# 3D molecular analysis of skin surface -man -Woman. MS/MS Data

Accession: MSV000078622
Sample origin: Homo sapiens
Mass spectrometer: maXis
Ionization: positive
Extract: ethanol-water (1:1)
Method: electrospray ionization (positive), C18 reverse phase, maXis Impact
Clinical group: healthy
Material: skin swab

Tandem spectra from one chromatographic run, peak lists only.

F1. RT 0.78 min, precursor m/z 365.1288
328.2769; 999 | 174.0109; 985 | 267.2865; 771 | 303.0786; 699 | 321.8821; 628 | 259.9413; 585 | 349.1390; 585 | 223.0976; 557 | 305.3351; 557 | 363.2094; 557 | 281.1880; 514 | 299.0622; 500 | 320.8545; 485 | 327.1887; 457 | 341.2330; 414 | 346.1516; 328

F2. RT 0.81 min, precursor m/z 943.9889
944.0002; 999 | 605.0302; 280 | 777.0461; 240 | 797.4908; 217 | 311.1249; 205 | 534.0114; 205 | 723.0203; 200 | 434.7868; 177 | 667.9642; 177 | 421.8488; 171 | 796.1143; 108 | 723.0577; 103 | 680.8603; 68 | 550.0999; 34 | 880.5237; 34

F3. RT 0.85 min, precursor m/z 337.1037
337.1029; 999 | 210.1627; 79 | 335.1447; 68 | 332.4047; 65 | 287.0053; 64 | 187.0921; 61 | 130.0511; 56 | 74.8993; 55 | 217.0861; 53 | 334.2834; 53 | 294.1709; 52 | 294.9771; 50 | 318.2361; 50 | 335.2666; 49 | 241.0504; 48 | 211.2404; 45 | 225.1120; 45 | 301.2245; 45 | 158.9580; 44 | 271.2516; 44 | 296.1199; 44 | 311.9791; 42 | 293.1776; 41 | 276.0421; 40 | 272.7649; 38 | 263.3219; 37 | 335.2120; 35 | 335.1828; 34 | 193.1239; 23 | 219.0848; 22 | 307.3419; 22 | 218.2225; 20 | 246.9293; 18 | 265.1855; 14

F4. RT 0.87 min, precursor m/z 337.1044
337.1042; 999 | 317.7464; 227 | 295.2336; 199 | 299.0832; 199 | 153.0910; 167 | 144.0790; 163 | 318.9787; 163 | 245.2060; 135 | 318.1829; 111 | 188.0681; 84 | 223.1930; 52 | 202.0227; 24

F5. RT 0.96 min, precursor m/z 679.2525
365.1361; 999 | 124.0104; 377 | 272.9557; 377 | 269.2133; 359 | 366.1419; 359 | 383.1164; 350 | 508.8937; 333 | 338.1043; 324 | 361.9476; 307 | 419.0417; 289 | 337.0860; 263 | 337.1077; 263 | 365.7708; 254 | 343.1147; 210 | 364.7400; 210 | 490.0741; 202 | 593.4742; 175 | 365.6756; 149 | 337.0950; 140 | 518.1851; 131 | 272.0160; 96

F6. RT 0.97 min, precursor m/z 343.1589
163.0750; 999 | 105.0363; 357 | 239.2768; 344 | 327.1672; 324 | 233.1224; 271 | 310.2552; 245 | 229.1041; 205 | 228.0359; 99

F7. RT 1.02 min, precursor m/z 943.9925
943.9898; 999 | 384.1025; 226 | 940.9663; 217 | 725.4743; 212 | 847.8135; 203 | 593.9395; 193 | 527.0392; 189 | 823.2252; 189 | 927.0914; 189 | 686.5963; 179 | 900.6541; 179 | 487.7018; 174 | 535.2361; 174 | 723.5242; 165 | 911.2036; 160 | 355.1674; 155 | 321.1827; 137 | 843.1257; 132 | 837.0742; 127 | 705.8698; 122 | 209.1626; 113 | 913.5181; 99 | 742.9476; 85 | 271.1270; 52

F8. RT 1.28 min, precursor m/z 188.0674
188.0701; 999 | 146.0616; 293 | 141.0891; 271 | 144.0771; 241 | 150.9730; 212 | 130.9833; 198 | 113.9605; 194 | 164.1132; 183 | 125.9863; 179 | 171.0828; 176 | 152.9555; 172 | 186.1458; 168 | 145.9289; 165 | 173.0906; 165 | 170.0612; 154 | 180.0673; 150 | 164.9787; 146 | 171.0593; 146 | 143.9117; 143 | 181.9444; 143 | 167.9756; 139 | 110.0240; 135 | 134.9445; 124 | 139.0233; 124 | 148.9500; 124 | 118.0657; 121 | 143.0677; 117 | 131.8526; 106 | 97.9901; 91 | 82.8964; 88 | 163.9364; 88 | 169.0116; 48 | 166.9839; 29

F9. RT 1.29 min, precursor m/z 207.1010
188.0697; 999 | 189.0728; 416 | 207.1029; 379 | 144.0836; 370 | 91.0560; 361 | 205.1007; 351 | 190.0877; 324 | 177.0487; 268 | 118.0678; 250 | 154.9905; 139

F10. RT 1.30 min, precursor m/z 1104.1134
183.0991; 999 | 185.0449; 377 | 184.0958; 333 | 754.5914; 333 | 856.8254; 333 | 907.2961; 318 | 651.8440; 311 | 201.8839; 296 | 930.6153; 296 | 880.4593; 266 | 921.9772; 266 | 945.1038; 266 | 1061.6522; 266 | 862.8192; 244 | 844.0561; 229 | 1021.9651; 229 | 939.9465; 222 | 935.3878; 215 | 600.8422; 207 | 263.1183; 192 | 1065.9302; 192 | 900.5521; 185 | 861.2648; 178 | 991.2448; 178 | 1039.9099; 178 | 109.9906; 170 | 827.0897; 170 | 944.9937; 170 | 932.0427; 133 | 1090.1090; 126 | 182.0814; 118 | 1094.4440; 74 | 751.7510; 44 | 1099.3087; 44

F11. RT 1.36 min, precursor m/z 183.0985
183.0988; 999 | 97.9701; 491 | 141.9553; 491 | 128.9616; 345 | 159.9671; 234 | 126.9645; 228 | 178.9899; 228 | 107.0814; 216 | 153.0638; 205 | 165.0963; 152 | 167.0174; 134 | 118.8738; 35

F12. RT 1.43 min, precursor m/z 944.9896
666.7054; 999 | 569.4114; 942 | 356.9815; 735 | 746.6685; 735 | 909.0300; 679 | 407.3936; 660 | 733.4302; 641 | 880.8496; 622 | 621.9496; 584 | 402.7469; 396 | 810.6361; 377 | 199.0771; 113 | 737.7163; 113

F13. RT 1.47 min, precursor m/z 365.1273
250.9016; 999 | 120.8371; 968 | 181.9257; 812 | 274.1043; 781 | 276.9124; 765 | 288.0109; 671 | 294.9599; 671 | 349.1391; 671 | 165.0759; 656 | 363.1185; 656 | 269.1381; 640 | 194.1181; 624 | 311.1569; 624 | 304.1504; 609 | 361.0620; 609 | 286.2605; 547 | 338.1005; 547 | 146.0638; 531 | 257.2657; 531 | 265.7919; 531 | 247.0982; 515 | 151.0244; 500 | 287.0659; 500 | 341.1891; 500 | 301.1398; 484 | 342.1750; 484 | 363.0540; 468 | 252.1073; 453 | 279.8214; 453 | 190.0356; 375 | 76.0474; 312

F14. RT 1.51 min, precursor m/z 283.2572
154.1394; 999 | 181.1533; 979 | 205.1207; 958 | 281.1113; 958 | 259.9157; 938 | 117.0644; 897 | 127.1485; 856 | 257.2401; 836 | 136.0775; 795 | 237.2245; 775 | 265.2213; 734 | 275.2489; 734 | 139.1548; 693 | 245.1248; 632 | 226.1104; 571

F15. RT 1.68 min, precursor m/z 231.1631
116.0706; 999 | 106.0316; 633 | 166.1107; 621 | 187.0785; 577 | 116.9546; 566 | 160.9895; 566 | 190.9724; 566 | 229.2157; 555 | 186.0149; 544 | 214.9214; 544 | 229.1223; 544 | 184.1121; 522 | 118.0917; 500 | 162.0038; 500 | 229.1674; 500 | 178.9980; 488 | 154.1443; 477 | 128.9503; 455 | 178.1230; 455 | 198.1571; 455 | 142.9749; 444 | 212.9041; 444 | 212.9912; 433 | 105.0338; 411 | 183.1412; 400 | 185.0775; 355 | 191.9694; 344 | 183.1150; 333 | 199.0575; 211 | 175.1972; 155 | 175.1761; 100

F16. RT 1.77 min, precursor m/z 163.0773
163.0789; 999 | 129.0339; 416 | 105.0339; 379 | 125.9953; 363 | 97.9901; 333 | 123.0348; 310 | 102.0506; 303 | 84.8816; 295 | 139.0515; 280 | 139.9801; 265 | 146.0902; 265 | 143.9570; 257 | 141.0016; 250 | 137.0241; 174 | 121.9686; 106 | 118.0289; 98

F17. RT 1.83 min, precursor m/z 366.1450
303.0093; 999 | 324.1683; 943 | 179.0139; 923 | 262.0990; 923 | 233.1192; 791 | 90.9705; 772 | 364.3520; 772 | 313.2034; 716 | 184.0931; 698 | 257.2241; 678 | 327.1491; 641 | 359.2676; 622 | 355.7527; 585 | 313.2668; 566 | 337.0326; 546 | 319.2593; 509 | 343.2324; 509 | 305.2516; 490 | 285.2712; 452 | 308.2565; 377 | 173.0068; 245 | 241.7275; 113

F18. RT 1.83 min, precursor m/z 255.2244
213.2002; 999 | 205.0950; 685 | 115.0766; 657 | 123.1165; 642 | 205.1834; 628 | 219.1759; 614 | 215.2044; 585 | 163.1457; 557 | 82.1172; 514 | 233.0281; 514 | 196.9093; 457 | 237.2183; 328 | 142.8939; 300 | 195.1732; 214

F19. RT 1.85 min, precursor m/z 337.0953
192.8970; 999 | 259.0469; 918 | 334.1922; 918 | 335.0551; 877 | 293.1509; 836 | 252.0346; 734 | 335.2555; 714 | 253.1354; 693 | 335.1772; 591 | 296.1301; 551 | 314.1588; 326

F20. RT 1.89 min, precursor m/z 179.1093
159.8878; 999 | 132.0104; 829 | 142.9772; 698 | 101.0238; 679 | 177.0752; 584

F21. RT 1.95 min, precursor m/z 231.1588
229.1522; 999 | 200.0611; 533 | 229.2136; 399 | 128.9480; 383 | 172.0343; 366 | 211.0666; 366 | 118.8672; 349 | 229.0769; 283 | 229.1130; 275 | 195.1370; 266 | 208.0643; 250 | 183.8690; 158

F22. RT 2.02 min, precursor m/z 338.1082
338.1113; 999 | 275.2093; 404 | 278.9131; 384 | 187.1247; 351 | 278.2487; 351 | 148.8796; 344 | 201.0392; 331 | 311.1899; 331 | 263.1247; 324 | 315.1615; 324 | 332.1070; 324 | 107.9668; 318 | 281.3015; 311 | 312.0386; 304 | 169.1876; 298 | 247.0324; 291 | 257.2369; 278 | 225.1103; 251 | 310.1079; 251 | 143.0891; 245 | 256.8827; 245 | 277.9533; 245 | 293.0896; 245 | 293.1918; 245 | 331.2080; 238 | 256.1176; 232 | 291.2049; 225 | 321.3289; 225 | 259.0789; 218 | 331.2334; 218 | 200.0752; 212 | 225.9009; 212 | 313.1929; 212 | 325.9514; 212 | 287.2041; 198 | 296.0547; 198

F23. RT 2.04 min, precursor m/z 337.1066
337.1054; 999 | 311.1953; 107 | 162.0366; 79 | 310.2411; 73 | 244.0726; 72 | 261.0753; 63 | 335.2181; 63 | 242.2693; 62 | 294.9973; 60 | 277.1409; 59 | 135.0578; 58 | 299.2928; 58 | 312.2038; 58 | 319.1668; 58 | 148.1882; 56 | 180.9390; 56 | 211.0927; 56 | 295.1922; 56 | 205.0038; 55 | 199.8866; 53 | 196.9568; 52 | 225.0222; 52 | 240.8988; 52 | 298.3261; 52 | 323.1188; 52 | 279.1259; 49 | 150.9852; 48 | 178.9713; 48 | 223.0976; 46 | 289.1739; 46 | 172.0369; 45 | 299.1483; 44 | 316.7322; 39 | 260.7185; 35

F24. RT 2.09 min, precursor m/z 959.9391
475.1252; 999 | 752.4995; 959 | 550.9741; 939 | 810.9933; 939 | 732.5467; 899 | 655.2944; 879 | 666.6850; 859 | 726.4774; 759 | 877.8870; 739 | 572.8553; 719 | 548.8458; 700 | 705.2197; 700 | 850.1509; 700 | 786.9545; 599 | 958.2134; 599 | 779.1793; 559 | 811.8211; 559 | 162.0241; 540 | 868.0839; 540 | 814.3694; 500 | 957.9946; 479 | 912.2736; 459 | 823.0485; 440 | 840.8853; 440 | 695.0713; 340 | 671.9682; 260 | 862.2120; 260 | 810.4493; 180 | 934.5547; 120

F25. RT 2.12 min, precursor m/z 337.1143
335.2097; 999 | 298.8558; 879 | 278.9297; 839 | 79.9031; 819 | 287.6968; 819 | 292.8988; 739 | 210.0934; 719 | 271.0876; 659 | 251.0938; 639 | 335.1170; 639 | 298.1577; 619 | 274.7439; 599 | 291.0487; 599 | 200.7740; 559 | 185.1506; 500 | 202.1526; 500 | 244.9035; 500 | 296.0718; 380 | 317.0511; 320 | 144.1888; 280

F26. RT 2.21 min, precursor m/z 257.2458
257.2473; 999 | 109.1031; 326 | 246.0072; 310 | 103.0745; 285 | 177.8148; 274 | 117.0880; 269 | 219.2079; 259 | 220.2165; 254 | 135.1133; 248 | 223.1153; 248 | 113.0592; 233 | 153.1302; 228 | 205.1234; 228 | 215.2043; 228 | 93.0764; 223 | 148.1228; 223 | 163.1431; 223 | 187.1749; 223 | 255.1119; 223 | 139.0139; 212 | 193.1900; 207 | 201.1890; 207 | 204.0501; 207 | 239.2304; 207 | 95.0861; 202 | 237.2121; 202 | 255.0833; 197 | 149.0593; 191 | 181.1613; 191 | 145.1295; 186 | 237.1079; 186 | 229.0105; 181 | 239.1349; 181 | 236.1832; 171 | 215.9436; 166 | 178.1600; 160

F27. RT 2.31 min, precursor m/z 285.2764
285.2794; 999 | 257.2554; 523 | 283.1428; 452 | 213.8024; 306 | 171.0569; 270 | 276.2638; 270 | 242.9826; 264 | 225.2229; 259 | 153.1255; 253 | 249.0450; 253 | 267.1436; 253 | 178.8916; 247 | 244.9972; 217 | 266.2562; 217 | 164.9967; 206 | 149.1300; 200 | 193.9962; 182 | 270.2430; 170 | 162.1280; 141 | 265.1531; 106

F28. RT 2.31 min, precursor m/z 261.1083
108.9972; 999 | 130.0829; 999 | 242.0899; 999 | 199.9149; 959 | 237.8812; 940 | 208.0014; 879 | 208.1478; 819 | 225.1538; 819 | 219.9341; 760 | 243.1657; 760 | 259.2585; 600 | 218.9052; 400

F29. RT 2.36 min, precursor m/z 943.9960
943.9913; 999 | 520.9975; 217 | 671.5240; 154 | 518.0668; 147 | 813.9485; 147 | 817.8884; 147 | 493.9189; 140 | 721.4536; 140 | 688.3077; 133 | 647.4457; 129 | 687.1854; 129 | 777.8403; 119 | 790.0725; 119 | 580.9483; 101 | 922.9868; 98 | 773.0129; 94 | 569.0360; 87 | 521.5156; 59 | 877.0726; 59 | 529.7200; 21

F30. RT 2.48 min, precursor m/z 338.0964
293.7611; 999 | 183.0710; 925 | 199.0292; 869 | 316.0417; 851 | 142.1620; 814 | 201.0984; 795 | 200.0498; 777 | 247.0542; 777 | 297.1377; 758 | 314.1339; 740 | 306.0344; 721 | 335.2152; 666 | 276.1245; 648 | 311.1917; 629 | 321.1575; 611 | 148.9888; 592 | 205.0721; 592 | 294.1842; 574 | 245.1402; 555 | 289.1637; 555 | 308.0433; 555 | 336.0977; 555 | 316.8986; 537 | 222.9014; 518 | 316.1514; 425 | 119.0474; 314 | 200.1371; 111

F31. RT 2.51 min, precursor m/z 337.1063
337.1046; 999 | 225.1036; 116 | 214.1223; 100 | 121.0974; 89 | 196.7668; 89 | 234.0834; 89 | 170.0065; 85 | 335.1167; 78 | 145.9025; 70 | 249.1289; 70 | 324.2644; 68 | 259.0338; 67 | 134.9513; 65 | 199.0207; 65 | 136.0750; 62 | 223.0907; 62 | 226.7750; 62 | 279.0625; 62 | 189.0736; 60 | 245.9978; 60 | 192.9964; 57 | 272.9322; 57 | 296.1332; 57 | 335.1750; 57 | 263.0018; 54 | 292.0646; 54 | 217.0858; 51 | 279.0359; 51 | 277.2169; 47 | 263.9258; 41 | 335.2552; 41 | 261.1073; 38 | 179.0058; 33

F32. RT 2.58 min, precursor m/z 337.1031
337.1073; 999 | 163.0314; 94 | 196.9737; 91 | 211.0725; 83 | 191.0494; 81 | 319.1705; 79 | 169.0815; 78 | 135.0532; 76 | 163.1051; 76 | 199.0659; 76 | 191.1072; 74 | 303.6681; 71 | 317.0760; 71 | 301.0689; 68 | 323.8241; 68 | 285.2242; 65 | 211.9989; 63 | 335.1790; 63 | 159.1939; 62 | 226.0386; 62 | 280.8945; 62 | 312.8690; 62 | 179.8751; 58 | 223.0561; 58 | 257.2529; 58 | 204.9782; 57 | 303.0406; 55 | 311.1916; 55 | 313.1507; 52 | 257.8885; 50 | 314.6882; 49 | 321.1389; 49 | 174.9680; 47 | 274.9090; 47

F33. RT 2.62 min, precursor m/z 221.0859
113.9627; 999 | 219.0847; 856 | 196.9122; 602 | 202.1527; 571 | 205.1920; 127 | 130.1033; 95

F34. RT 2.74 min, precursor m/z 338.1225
256.0667; 999 | 179.0512; 913 | 136.0009; 775 | 251.9999; 758 | 318.1579; 758 | 303.2971; 741 | 299.8821; 706 | 169.1954; 672 | 324.1967; 620 | 105.0726; 568 | 174.1082; 551 | 281.3083; 551 | 247.1295; 482 | 298.9797; 344

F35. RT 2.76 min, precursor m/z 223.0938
223.0959; 999 | 221.1686; 573 | 152.9482; 274 | 122.0544; 262 | 221.0778; 225 | 192.9994; 219 | 149.0983; 158

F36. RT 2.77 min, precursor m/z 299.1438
257.2449; 999 | 297.1728; 700 | 239.2387; 559 | 267.0947; 503 | 279.1484; 409 | 266.1392; 385 | 229.0771; 378 | 297.1037; 378 | 263.1216; 370 | 271.1041; 330 | 166.0645; 322 | 272.0848; 307 | 181.0837; 291 | 236.0978; 291 | 237.1449; 291 | 297.1275; 291 | 275.2622; 228 | 299.1481; 173 | 251.1318; 157 | 221.1844; 134

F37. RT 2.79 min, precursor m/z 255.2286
253.1045; 999 | 209.1513; 716 | 161.1336; 661 | 237.2125; 621 | 171.1350; 607 | 214.1286; 607 | 230.9911; 594 | 151.0735; 580 | 182.0708; 526 | 191.0881; 526 | 85.9486; 513 | 218.1226; 513 | 238.1115; 513 | 247.0796; 500 | 187.9781; 459 | 212.0918; 405 | 227.0813; 405 | 181.7970; 338 | 221.1519; 324 | 165.0888; 243 | 136.0800; 216 | 182.1514; 135 | 77.9546; 81

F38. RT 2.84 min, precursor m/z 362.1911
360.6649; 999 | 321.1649; 966 | 179.0885; 835 | 128.0704; 770 | 153.0466; 737 | 181.0386; 737 | 359.0603; 737 | 105.0292; 720 | 182.0546; 720 | 341.2479; 720 | 347.2821; 704 | 229.0740; 688 | 360.0741; 688 | 239.1629; 655 | 243.1655; 655 | 285.1402; 655 | 310.2061; 655 | 250.0920; 590 | 311.1217; 590 | 180.7946; 557 | 187.0839; 557 | 213.1684; 557 | 243.1035; 557 | 342.2303; 557 | 183.0657; 540 | 317.0760; 540 | 163.0746; 508 | 342.1235; 508 | 344.1070; 508 | 347.0967; 508 | 321.0329; 475 | 243.1252; 442 | 358.4307; 344 | 244.0291; 328 | 212.1380; 131

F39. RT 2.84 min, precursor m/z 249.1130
226.1463; 999 | 157.1389; 910 | 185.0910; 874 | 90.0201; 856 | 135.0509; 785 | 213.0841; 749 | 191.0989; 714 | 207.0608; 714 | 230.9939; 714 | 141.0702; 660 | 209.9521; 660 | 204.0759; 642 | 211.0957; 642 | 247.1013; 589 | 237.0192; 553

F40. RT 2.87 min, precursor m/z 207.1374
194.0598; 999 | 86.9293; 981 | 164.9915; 944 | 123.0768; 908 | 105.0705; 890 | 189.0546; 890 | 205.0867; 890 | 127.0543; 854 | 189.0957; 745 | 95.0532; 708 | 207.1366; 690 | 164.0776; 636 | 205.1578; 581
